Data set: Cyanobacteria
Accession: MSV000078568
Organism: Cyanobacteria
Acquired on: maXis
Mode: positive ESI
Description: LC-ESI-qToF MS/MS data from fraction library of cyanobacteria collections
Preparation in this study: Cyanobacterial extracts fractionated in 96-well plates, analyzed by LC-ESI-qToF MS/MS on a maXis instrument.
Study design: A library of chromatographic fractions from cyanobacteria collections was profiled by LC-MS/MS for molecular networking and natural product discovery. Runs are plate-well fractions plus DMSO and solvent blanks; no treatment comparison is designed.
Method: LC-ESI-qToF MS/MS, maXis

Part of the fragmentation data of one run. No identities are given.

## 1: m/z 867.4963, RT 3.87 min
> 25 %: 453.167	454.170
5–25 %: 455.171	437.200
≤ 5 %: 453.268	191.110	439.204	819.054	510.786	216.842	455.095	607.054	792.423	786.915	654.013

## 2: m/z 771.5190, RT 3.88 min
> 25 %: 437.194	438.195
5–25 %: 439.204	355.289	499.005	169.960	582.894	329.103	697.735	303.120	355.202	437.670	257.072	409.132	301.203	341.906	356.902	685.089	705.346	729.053	317.071	405.157	497.278	602.366	652.289	681.137
≤ 5 %: 295.970	702.690	644.850	434.326	496.971

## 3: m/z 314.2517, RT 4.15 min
> 25 %: 312.262	234.036	253.214	179.001	154.033	235.118	213.180	136.981	268.859	277.233	291.962

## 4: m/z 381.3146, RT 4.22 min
> 25 %: 333.057	237.082	379.204	215.149	338.102	379.253	298.066	367.083	127.076	335.054	106.069	107.967	341.002	357.083	280.017	297.228	177.058	365.080	247.888	171.114	176.965	209.081	211.155	352.738	226.955	251.908	301.069	139.974	293.014	338.999	339.079	219.069

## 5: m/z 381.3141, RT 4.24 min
> 25 %: 273.061	379.226	168.106	366.084	329.147	301.059	357.092	363.227	175.073	271.092	338.131	364.100	177.055	281.140	379.197	182.149	147.984	237.075	326.189	163.153	359.082	289.042	319.066	333.065	256.056	238.084	339.071	171.026	335.050	311.252	334.059	291.063

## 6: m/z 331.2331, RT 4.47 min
> 25 %: 208.984	299.275	329.102	283.958	132.923	172.106	131.008	121.104	238.964	158.960	198.925	206.117	273.058	314.270	316.235	178.997	246.141	329.261	220.936	260.107	231.055	329.184	108.090	215.904	129.987	215.054

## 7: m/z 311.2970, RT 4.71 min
> 25 %: 309.242	213.176	230.895	232.952	128.016	188.024	229.078	157.061	189.048	247.078	280.908	256.908	149.129	231.966	231.133	235.049	277.217	149.095	154.981	171.913	206.915	237.113	309.127

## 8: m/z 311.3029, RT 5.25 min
> 25 %: 309.139	230.960	175.946	169.081	270.111	231.142	309.249	205.124	188.002	239.909	158.963	293.205	250.915	269.062	166.167	192.948	202.086

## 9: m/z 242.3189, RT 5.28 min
> 25 %: 216.179	153.063	240.245	215.954	199.975	223.168	196.012	130.970	220.876	180.973

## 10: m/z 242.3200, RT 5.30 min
> 25 %: 180.986	127.073	113.960	101.001	163.053	134.960	143.992	214.086	201.039	162.974	208.137	151.151	165.968	107.962

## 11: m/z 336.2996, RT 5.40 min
> 25 %: 206.116
5–25 %: 207.118	318.235	334.233	192.109	208.134
≤ 5 %: 123.032	198.962	180.110	222.106	148.140	221.143	334.265	98.067	261.061	193.147	207.956	161.128	299.230	176.100	248.909	258.283	149.093	213.135	223.115	117.905	194.117

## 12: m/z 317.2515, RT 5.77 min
> 25 %: 315.223	240.989	276.043	218.002
5–25 %: 223.046	277.307	277.055	315.158	239.167	285.115	177.088	315.190	250.131	275.204	275.118	253.161	270.091	315.090

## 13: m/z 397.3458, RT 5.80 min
> 25 %: 317.207	323.209	318.207	269.179	380.285
5–25 %: 254.187	267.215	183.134	379.283	98.036	90.117	261.173	253.173	283.190	231.081	164.065	208.179	265.050	339.194	359.231	169.077	270.193	211.130	395.247	273.905	282.213	295.151	165.163	395.272	286.175	312.234	337.131	115.035	225.146	319.288	325.217

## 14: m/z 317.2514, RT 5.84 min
> 25 %: 315.225
5–25 %: 249.927	66.963	275.099	273.043	276.934	257.266	252.080	301.085	107.085	160.930	231.076	263.944	143.970	149.095	315.145	251.281	155.110	231.152	240.098	258.277

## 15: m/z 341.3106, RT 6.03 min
> 25 %: 339.251	281.187	339.119	339.161	339.687	218.950	272.965	240.237	191.093	116.884	145.022	256.940	151.969	339.201	327.174	143.860	297.148	192.937	307.674	318.163

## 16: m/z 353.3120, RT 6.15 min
> 25 %: 217.079	248.966	291.231	328.176	334.321	113.080	247.111	305.932	202.988	241.080	283.255	295.286	216.926	265.178	297.351	249.189	315.161	133.098	270.878	305.897	271.137	182.941	331.306

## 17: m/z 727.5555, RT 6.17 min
> 25 %: 265.956	312.260	554.858	645.352	624.883	304.968	663.171	680.433	643.070	357.150	257.074	407.874	303.150	644.751	483.342	226.954	707.400	724.528	723.414	311.254	662.971	725.561	128.952	313.968	381.160	537.052	723.508

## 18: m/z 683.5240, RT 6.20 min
> 25 %: 191.071	297.238	175.156	557.317	226.955	271.071	159.136	502.894	578.431	362.889	620.831	680.473	333.205	486.870	257.049	380.162	441.313	597.329	624.769	246.098	563.346	598.876	336.143	398.226	458.690	502.823	227.143	345.203	434.894	463.942	591.812	221.074	524.760	181.123	622.245	681.424

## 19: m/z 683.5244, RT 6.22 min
> 25 %: 607.291	347.177	297.245	171.064	663.456	262.108	409.137	409.181	505.763	158.968	183.100	680.381	402.942	625.510	477.846	510.716	181.121	486.752	595.526	188.057	309.160	417.372	679.489	403.158	680.475

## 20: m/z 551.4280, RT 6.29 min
> 25 %: 465.251	158.966	233.077	549.327	156.076	303.230	426.803	479.335	271.075	425.212	265.099	273.126	429.393	157.049	283.054	428.091	312.693	218.076	272.081	288.145	132.997	466.246	199.088	531.404	216.106	383.159	426.240	301.142	303.126	479.260

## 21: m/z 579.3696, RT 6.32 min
> 25 %: 301.140	302.144
5–25 %: 226.954	199.977	258.170	301.203	265.868	299.203
≤ 5 %: 245.075	389.146	303.141	409.990	429.954	222.127	319.147	577.388	303.112

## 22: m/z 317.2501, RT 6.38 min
> 25 %: 315.226	315.149	266.943	314.134	253.955	230.895	315.104	286.698
5–25 %: 240.990	279.038	247.919

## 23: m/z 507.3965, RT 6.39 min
> 25 %: 421.220	204.132	409.177	431.020	171.093	110.943	155.065	313.172	464.106	199.094	345.174	447.256	111.046	381.196	501.909	142.062	245.113	318.792	469.376	505.379	200.106	429.167	157.059	226.954	231.098	227.050	233.071	422.208	482.123	435.252

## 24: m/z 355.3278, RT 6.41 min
> 25 %: 353.266
≤ 5 %: 288.918	271.928	305.671	136.143	247.202	313.290	230.892	311.105	345.844	227.122	236.897	304.160

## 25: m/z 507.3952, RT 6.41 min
> 25 %: 155.064	311.253	183.103	381.187	380.121	200.095	505.827	487.346	156.992	445.894	421.218	505.245	178.115	199.097	162.878	171.056	481.848	112.050	410.157	422.213	426.706	505.281	423.125	454.236	111.037	128.969	227.116	389.206	437.868	469.286	127.042	303.803	291.078	437.235	446.773

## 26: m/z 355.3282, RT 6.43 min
> 25 %: 353.266
≤ 5 %: 249.148	267.321	316.144	186.949	353.146	288.934	187.060	154.989	298.736	294.941	353.222

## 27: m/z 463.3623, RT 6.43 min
> 25 %: 377.188	425.970	257.963	260.763	127.048	199.089	134.094	190.085	391.214	402.898	337.157	392.135	256.935	112.044	298.932	215.096	291.231	314.886	461.236	171.059	199.114	428.030	231.098	200.033	211.102	346.880	461.290

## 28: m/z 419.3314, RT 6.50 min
> 25 %: 171.069	330.950	235.154	101.027	232.091	342.849	417.177	293.135	392.947	189.945	308.045	353.295	377.146	345.869	355.257	230.898	417.145

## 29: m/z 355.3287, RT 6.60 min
> 25 %: 353.266
≤ 5 %: 187.063

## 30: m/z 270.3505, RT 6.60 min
> 25 %: 141.964	158.968	154.806	229.229	156.895	229.106	101.003	110.106	193.123	171.819	195.094

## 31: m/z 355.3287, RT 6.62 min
> 25 %: 353.266

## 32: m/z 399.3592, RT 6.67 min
> 25 %: 397.292	397.243	360.222	339.167
5–25 %: 196.964	340.903	293.194	235.038	397.731	175.053	320.913	322.137	396.157	266.943	339.248	378.319	113.019	234.861	377.916	267.171	311.280	325.173

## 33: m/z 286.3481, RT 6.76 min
> 25 %: 270.924	210.146	201.180	177.166	268.300	215.116	244.948	284.291	115.091	284.336	199.145	268.878

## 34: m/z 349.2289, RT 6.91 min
> 25 %: 151.096	333.301
5–25 %: 334.299	152.097	133.084	113.129	186.137	269.121	233.045	184.212	226.093	243.134	127.141	134.093	183.203	235.916	272.878	283.890	230.885	347.122

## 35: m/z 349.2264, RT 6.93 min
> 25 %: 151.096	333.300
5–25 %: 152.099	334.301	133.084	183.208	113.131
≤ 5 %: 334.027	100.126	185.120	215.105	335.300	127.144	141.158	134.089	260.922	114.133	93.906	154.980	338.073	139.086	212.905	331.965	333.246	271.256	215.979	270.311	290.207	320.038	127.910	165.075	308.272	347.174

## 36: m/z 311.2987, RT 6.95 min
> 25 %: 309.202
5–25 %: 119.003	309.131	302.168	278.796	291.160	201.074	254.117	240.111	245.968	275.196	296.703	165.994	221.150	82.010	185.017	287.920

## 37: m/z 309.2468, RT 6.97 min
> 25 %: 138.181	177.956	183.071	139.022	149.024	307.082	179.038	257.094	243.136	307.141	109.099	158.956	272.164	113.094

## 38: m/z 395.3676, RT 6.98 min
> 25 %: 195.124	393.205	262.931	377.270	345.196	127.148	265.097	173.080	133.082	377.314	113.022	326.706	393.290	134.088

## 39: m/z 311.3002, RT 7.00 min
> 25 %: 309.202	294.134	311.301	201.082	309.127	163.104	121.103	267.210	279.184

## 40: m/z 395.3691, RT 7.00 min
> 25 %: 393.209	195.120	156.076	378.319	113.018	133.085	240.928	93.026	336.299	307.095	375.258	259.159	337.296	195.147	355.197	377.321	128.953	267.151	310.108	311.255	334.299	335.289
